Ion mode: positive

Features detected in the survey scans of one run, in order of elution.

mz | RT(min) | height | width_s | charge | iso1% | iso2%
771.199 | 5.53 | 4.9e1 | 7 | 1 | 44 | -
653.179 | 5.53 | 2.3e1 | 3 | - | - | -
823.035 | 5.53 | 1.6e1 | 4 | - | - | -
672.172 | 5.53 | 1.4e1 | 4 | - | - | -
759.186 | 5.54 | 5.1e1 | 5 | - | - | -
746.194 | 5.54 | 4.9e1 | 4 | - | - | -
755.240 | 5.54 | 4.3e1 | 4 | - | - | -
760.211 | 5.54 | 2.3e1 | 3 | - | - | -
110.016 | 5.54 | 1.7e1 | 15 | - | - | -
671.185 | 5.55 | 6.0e1 | 4 | - | - | -
775.179 | 5.55 | 2.0e1 | 5 | - | - | -
141.956 | 5.56 | 4.4e1 | 7 | - | - | -
451.220 | 5.56 | 3.3e1 | 4 | - | - | -
761.222 | 5.56 | 1.9e1 | 3 | - | - | -
112.012 | 5.56 | 2.2e1 | 5 | - | - | -
715.167 | 5.57 | 5.1e1 | 3 | - | - | -
130.007 | 5.57 | 1.7e1 | 8 | - | - | -
835.230 | 5.58 | 5.0e1 | 4 | - | - | -
186.955 | 5.58 | 3.3e1 | 8 | - | - | -
511.172 | 5.58 | 2.2e1 | 3 | - | - | -
130.964 | 5.60 | 4.8e1 | 6 | - | - | -
111.016 | 5.61 | 5.6e1 | 7 | - | - | -
100.504 | 5.61 | 1.3e1 | 8 | - | - | -
112.016 | 5.61 | 2.8e1 | 6 | - | - | -
115.967 | 5.61 | 1.5e1 | 5 | - | - | -
890.311 | 5.62 | 1.7e1 | 6 | 2 | 86 | -
743.206 | 5.62 | 1.6e1 | 5 | - | - | -
468.231 | 5.64 | 4.1e1 | 3 | - | - | -
563.263 | 5.67 | 3.5e1 | 4 | - | - | -
209.082 | 5.67 | 1.4e1 | 6 | - | - | -
113.961 | 5.68 | 5.4e1 | 4 | - | - | -
725.222 | 5.68 | 1.7e1 | 5 | - | - | -
997.303 | 5.71 | 1.5e1 | 5 | - | - | -
741.187 | 5.72 | 3.7e1 | 5 | - | - | -
859.157 | 5.72 | 3.0e1 | 4 | - | - | -
186.951 | 5.72 | 3.3e1 | 9 | - | - | -
285.167 | 5.72 | 2.7e1 | 5 | - | - | -
711.164 | 5.72 | 2.7e1 | 3 | 1 | 42 | -
641.171 | 5.72 | 1.4e1 | 6 | - | - | -
796.325 | 5.73 | 1.9e1 | 3 | - | - | -
